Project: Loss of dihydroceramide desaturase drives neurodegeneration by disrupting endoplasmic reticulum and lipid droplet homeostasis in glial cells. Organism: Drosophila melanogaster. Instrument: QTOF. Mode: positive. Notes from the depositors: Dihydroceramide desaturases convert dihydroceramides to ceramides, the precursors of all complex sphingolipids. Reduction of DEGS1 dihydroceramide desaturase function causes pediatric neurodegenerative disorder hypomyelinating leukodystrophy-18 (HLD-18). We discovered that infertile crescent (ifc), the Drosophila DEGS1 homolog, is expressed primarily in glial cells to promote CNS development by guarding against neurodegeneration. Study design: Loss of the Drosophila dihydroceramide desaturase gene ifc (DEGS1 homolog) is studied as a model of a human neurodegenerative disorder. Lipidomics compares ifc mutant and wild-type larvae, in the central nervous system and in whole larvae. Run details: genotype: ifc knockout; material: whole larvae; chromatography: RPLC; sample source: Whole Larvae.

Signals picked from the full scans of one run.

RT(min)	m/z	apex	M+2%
5.07	332.964	2.4e3	-
5.08	372.347	2.5e3	-
5.11	272.258	1.6e3	-
5.12	313.274	2.0e3	-
5.17	502.374	5.7e3	-
5.19	444.369	6.4e3	-
5.20	342.336	1.5e3	-
5.23	408.322	2.2e3	-
5.25	518.322	3.4e3	-
5.30	458.347	3.6e3	-
5.30	184.074	1.9e3	-
5.30	367.285	1.7e3	-
5.32	483.415	1.4e3	-
5.36	520.314	2.7e3	-
5.37	414.322	2.5e3	-
5.39	444.368	3.4e3	-
5.45	122.054	2.6e3	-
5.45	228.232	2.1e3	-
5.46	439.389	2.8e3	-
5.46	370.296	1.9e3	-
5.46	390.883	1.7e3	-
5.46	113.080	1.4e3	-
5.49	610.809	1.8e3	-
5.49	112.087	1.4e3	-
5.52	314.272	2.6e3	-
5.52	398.369	1.9e3	-
5.54	850.180	1.7e3	-
5.55	476.275	8.1e3	-
5.55	414.358	5.0e3	-
5.55	652.238	4.3e3	-
5.55	907.577	1.4e3	-
5.55	138.128	1.3e3	-
5.56	313.274	3.4e3	-
5.57	436.283	1.9e3	-
5.57	498.257	1.3e3	-
5.58	630.257	2.5e3	-
5.58	674.218	1.9e3	-
5.58	415.362	1.7e3	-
5.58	828.199	1.4e3	-
5.61	123.091	1.9e3	-
5.62	368.353	1.5e3	-
5.62	383.363	1.4e3	-
5.63	478.302	1.5e3	-
5.64	339.289	2.2e3	-
5.64	439.390	2.7e3	-
5.69	85.910	2.1e3	-
5.69	298.273	1.4e3	-
5.74	544.337	2.3e3	-
5.79	487.319	1.4e3	-
5.79	360.362	2.8e3	-
5.82	346.332	5.9e3	-
5.82	700.426	1.5e3	-
5.84	347.335	1.4e3	-
5.85	94.040	1.8e3	-
5.86	399.393	1.4e3	-
5.89	412.865	2.4e3	-
5.93	266.244	3.2e3	-
5.93	123.091	1.7e3	-
5.97	414.358	7.6e3	-
5.97	546.364	2.7e3	-
5.97	266.928	1.6e3	-
6.02	487.411	4.6e3	-
6.03	424.246	6.3e3	17
6.04	430.327	2.3e3	-
6.05	473.394	1.9e3	-
6.05	339.290	1.8e3	-
6.06	678.253	2.6e3	-
6.07	123.092	1.8e3	-
6.07	510.356	1.2e3	-
6.13	543.343	8.7e3	-
6.13	559.382	5.1e3	-
6.13	133.101	2.3e3	-
6.13	497.302	1.7e3	-
6.13	475.320	1.3e3	-
6.14	544.357	5.1e3	11
6.14	91.054	1.4e3	-
6.15	523.246	7.9e3	11
6.15	189.112	3.2e3	-
6.15	504.351	3.0e3	-
6.15	113.080	1.3e3	-
6.16	507.272	6.0e3	9
6.16	337.202	4.0e3	-
6.16	548.344	3.4e3	-
6.16	560.386	1.2e3	-
6.17	149.097	2.1e3	-
6.18	171.102	1.7e3	-
6.18	318.241	1.8e3	-
6.18	549.347	1.6e3	-
6.22	468.390	1.4e3	-
6.40	583.324	1.5e3	-
6.44	510.356	1.8e3	-
6.45	526.314	1.7e3	-
6.46	123.091	1.9e3	-
6.47	289.291	1.7e3	-
6.47	440.374	1.6e3	-
6.57	336.322	1.7e3	-
6.57	274.156	1.3e3	-
6.58	450.262	4.9e3	17
6.60	513.426	2.8e3	-
6.61	397.379	2.3e3	-
6.61	456.342	1.3e3	-
6.63	112.088	1.3e3	-
6.65	88.087	1.9e3	-
6.68	590.337	2.2e3	-
6.68	113.081	1.3e3	-
6.71	275.262	1.4e3	-
6.73	597.333	2.2e3	-
6.80	548.301	3.1e3	-
6.81	618.379	3.8e3	-
6.81	632.394	3.4e3	-
6.81	531.274	2.9e3	-
6.82	110.009	2.8e3	-
6.90	371.101	2.2e3	-
6.90	428.374	1.8e3	-
6.90	281.052	1.4e3	-
6.90	167.056	1.3e3	-
6.91	223.064	2.5e3	-
6.91	297.083	2.4e3	-
6.91	445.120	1.7e3	-
6.91	207.033	1.3e3	-
6.91	463.131	7.0e3	27
6.91	485.112	2.5e3	-
6.91	81.913	1.7e3	-
6.92	480.157	3.3e3	-
6.92	501.086	1.3e3	-
7.06	101.115	1.3e3	-
7.07	136.062	1.3e3	-
7.08	376.284	1.3e3	-
7.11	418.879	4.1e3	-
7.11	623.349	2.1e3	-
7.15	524.370	1.4e3	-
7.21	113.080	1.5e3	-
7.22	266.244	2.9e3	-
7.22	343.147	1.7e3	-
7.23	523.332	1.6e3	-
7.26	227.206	1.6e3	-
7.28	522.329	3.1e3	-
7.31	526.431	1.4e3	-
7.35	527.291	5.8e3	26
7.35	576.440	3.0e3	-
7.36	359.273	6.7e3	8
7.36	590.456	6.6e3	15
7.36	471.326	2.1e3	-
7.36	533.373	1.3e3	-
7.38	400.380	2.2e3	-
7.40	408.294	1.4e3	-
7.43	482.405	1.6e3	-
7.48	602.433	2.4e3	-
7.49	214.919	2.2e3	-
7.50	240.229	1.8e3	-
7.51	454.389	4.3e3	-
7.54	82.913	1.4e3	-
7.56	225.209	4.0e3	-
7.56	616.822	2.2e3	-
7.57	438.379	1.3e3	-
7.58	252.229	1.4e3	-
7.61	420.332	1.3e3	-
7.64	456.829	1.5e3	-
7.66	548.344	5.1e3	-
7.66	570.327	1.6e3	-
7.70	549.347	2.1e3	-
7.73	317.241	2.0e3	-
7.73	394.353	1.5e3	-
7.75	122.096	3.5e3	-
7.77	434.846	2.1e3	-
7.78	537.333	5.4e3	-
7.78	385.289	1.7e3	-
7.78	602.448	1.3e3	-
7.79	515.351	3.5e3	13
7.79	616.471	1.9e3	-
7.79	711.397	1.7e3	-
7.79	553.307	1.3e3	-
7.80	696.378	2.6e3	-
7.82	675.261	6.5e3	13
7.83	710.394	4.4e3	-
7.84	695.375	1.8e3	-
7.84	674.463	1.3e3	-
7.90	442.390	1.5e3	-
7.93	241.222	3.6e3	-
7.98	88.087	2.1e3	-
7.98	559.436	1.3e3	-
7.98	427.306	3.0e3	-
7.98	201.103	3.0e3	-
7.99	288.290	7.1e3	-
7.99	440.410	6.6e3	-
7.99	113.081	1.6e3	-
7.99	258.998	1.3e3	-
8.00	563.265	6.0e3	10
8.00	149.024	1.5e3	-
8.00	632.790	1.4e3	-
8.01	296.259	4.7e3	-
8.01	288.912	1.7e3	-
8.02	274.274	4.0e3	-
8.02	320.256	2.4e3	-
8.02	298.273	1.7e3	-
8.02	273.180	1.3e3	-
8.03	280.264	4.1e3	-
8.03	210.111	1.6e3	-
8.03	276.196	1.6e3	-
8.03	361.223	1.3e3	-
8.03	97.064	1.2e3	-
8.04	228.196	1.7e3	-
8.05	256.264	2.8e3	-
8.05	236.903	2.1e3	-
8.06	403.233	5.8e3	-
8.06	504.307	1.5e3	-
8.08	504.353	2.8e3	-
8.08	289.293	1.8e3	-
8.08	354.336	1.5e3	-
8.08	342.312	1.3e3	-
8.08	398.376	1.3e3	-
8.09	482.324	6.9e3	-
8.30	266.244	2.9e3	-
8.31	453.228	2.3e3	-
8.32	241.222	3.3e3	-
8.33	439.213	1.9e3	-
8.34	202.925	1.6e3	-
8.37	532.350	1.4e3	-
8.40	442.389	4.3e3	-
8.42	563.349	1.6e3	-
8.49	540.447	1.7e3	-
8.52	414.321	2.9e3	-
8.52	288.914	1.3e3	-
8.52	385.379	1.3e3	-
8.53	436.304	1.6e3	-
8.55	638.803	1.6e3	-
8.56	123.091	1.8e3	-
8.63	116.072	1.4e3	-
8.64	496.421	1.4e3	-
8.68	453.229	2.3e3	-
8.68	274.156	1.3e3	-
8.72	288.913	1.5e3	-
8.76	424.363	1.6e3	-
8.77	426.219	1.6e3	-
8.77	690.531	1.5e3	-
8.77	399.258	1.3e3	-
8.78	331.285	3.8e3	-
8.79	348.311	2.9e3	-
8.79	452.394	1.5e3	-
8.79	727.601	1.3e3	-
8.80	353.266	8.6e3	-
8.80	691.529	5.5e3	10
8.80	369.244	4.3e3	-
8.80	683.543	4.0e3	-
8.80	707.503	2.2e3	-
8.80	713.585	1.7e3	-
8.80	686.573	1.6e3	-
8.80	415.235	1.3e3	-
8.81	425.214	4.1e3	-
8.81	567.175	1.6e3	-
8.81	551.201	1.5e3	-
8.81	573.193	1.3e3	-
8.83	326.378	1.4e3	-
8.86	116.073	1.3e3	-
8.88	468.390	1.5e3	-
8.90	355.242	2.1e3	-
8.95	380.337	1.6e3	-
8.98	554.345	1.8e3	-
9.07	266.244	2.5e3	-
9.09	225.209	4.1e3	-
9.11	1136.607	3.8e3	-
9.12	1138.279	1.7e3	-
9.13	125.986	1.3e3	-
9.14	123.091	1.9e3	-
9.25	395.256	1.4e3	-
9.30	482.405	1.5e3	-
9.36	228.197	2.3e3	-
9.36	274.156	1.3e3	-
9.37	537.149	1.3e3	-
9.38	223.064	1.5e3	-
9.39	371.101	5.3e3	-
9.40	440.861	3.0e3	-
9.43	288.915	1.4e3	-
9.47	453.228	2.5e3	-
9.61	394.353	1.7e3	-
9.66	227.206	1.8e3	-
9.66	350.327	1.6e3	-
9.67	135.084	2.4e3	-
9.70	438.379	1.8e3	-
9.74	123.093	1.8e3	-
9.78	236.903	1.7e3	-
9.78	110.071	1.6e3	-
9.82	462.844	1.7e3	-
9.83	539.349	6.5e3	12
9.83	618.487	2.3e3	-
9.83	240.229	1.9e3	-
9.84	517.367	4.6e3	-
9.84	387.304	2.0e3	-
9.84	555.323	1.7e3	-
9.84	383.330	1.3e3	-
9.90	228.197	1.9e3	-
9.91	334.311	1.3e3	-
9.93	241.222	3.4e3	-
9.93	439.213	1.6e3	-
10.01	411.326	2.2e3	-
10.08	149.024	1.3e3	-
10.13	123.091	1.6e3	-
10.14	565.364	5.7e3	-
10.16	543.383	4.1e3	-
10.16	581.339	1.4e3	-
10.17	644.502	1.9e3	-
10.18	256.264	1.8e3	-
10.18	413.321	1.6e3	-
10.31	399.208	1.9e3	-
10.35	113.081	1.8e3	-
10.46	450.379	1.7e3	-
10.47	455.335	5.8e3	11
10.52	304.888	1.3e3	-
10.52	317.241	2.9e3	-
10.55	1598.052	2.5e3	-
10.55	1284.043	2.0e3	-
10.55	1284.244	1.9e3	-
10.55	1602.559	1.8e3	-
10.55	1605.553	1.4e3	-
10.56	1279.447	5.7e3	-
10.56	1602.811	3.3e3	-
10.56	1605.302	2.1e3	-
10.56	1278.845	2.1e3	-
10.57	1279.247	5.1e3	-
10.57	1604.056	4.7e3	-
10.57	1283.843	2.4e3	-
10.57	1283.444	1.6e3	-
10.57	1279.046	3.9e3	-
10.57	1279.847	3.5e3	-
10.57	1283.244	1.3e3	-
10.58	1279.648	4.8e3	-
10.58	1283.643	2.0e3	-
10.59	1603.561	5.3e3	-
10.60	1280.048	2.6e3	-
10.62	510.355	2.6e3	-
10.65	490.338	1.7e3	-
10.74	303.226	1.5e3	-
10.75	236.903	1.5e3	-
10.76	93.037	1.7e3	-
10.81	681.495	1.6e3	-
10.81	439.213	1.3e3	-
10.85	242.917	4.4e3	-
10.89	381.297	1.3e3	-
10.91	468.441	3.1e3	-
10.91	1084.945	2.6e3	-
10.91	341.304	1.3e3	-
10.94	659.483	1.9e3	-
10.97	310.310	2.9e3	-
11.01	622.444	4.5e3	-
11.01	637.971	1.4e3	-
11.04	288.916	1.7e3	-
11.11	615.457	1.7e3	-
11.15	123.090	2.2e3	-
11.15	606.469	1.3e3	-
11.16	593.943	1.3e3	-
11.20	244.264	3.3e3	-
11.21	593.443	2.3e3	-
11.21	320.256	2.3e3	-
11.21	595.208	2.1e3	-
11.22	220.935	7.3e3	-
11.22	318.241	2.2e3	-
11.23	826.731	3.0e3	-
11.23	149.023	2.7e3	-
11.23	230.248	2.5e3	-
11.23	813.718	1.7e3	-
11.24	403.233	4.3e3	-
11.24	573.226	1.7e3	-
11.24	768.650	1.6e3	-
11.25	739.606	8.4e3	-
11.25	769.648	6.3e3	17
11.25	427.291	2.9e3	32
11.25	762.569	1.9e3	-
11.25	782.667	1.8e3	-
11.25	284.295	1.7e3	-
11.25	783.663	7.2e3	-
11.25	443.268	4.5e3	-
11.25	341.305	4.2e3	-
11.25	391.285	4.2e3	-
11.25	601.225	4.1e3	-
11.25	296.258	3.5e3	-
11.25	511.255	2.7e3	-
11.25	276.196	1.8e3	-
11.25	801.576	1.6e3	-
11.25	383.306	1.4e3	-
11.25	109.101	1.3e3	-
11.25	329.159	1.2e3	-
11.26	763.566	7.3e3	21
11.26	57.070	2.1e3	-
11.26	228.197	1.7e3	-
11.26	449.282	1.5e3	-
11.27	812.715	3.5e3	-
11.27	267.268	3.4e3	-
11.27	579.236	3.0e3	-
11.27	557.250	1.7e3	-
11.27	297.261	1.3e3	-
11.27	663.195	1.3e3	-
11.28	382.301	7.2e3	-
11.28	397.272	5.5e3	15
11.28	625.587	3.1e3	-
11.28	571.431	1.8e3	-
11.28	798.699	1.7e3	-
11.28	827.733	1.7e3	-
11.29	602.228	1.2e3	-
11.30	129.139	1.3e3	-
11.32	647.569	1.7e3	-
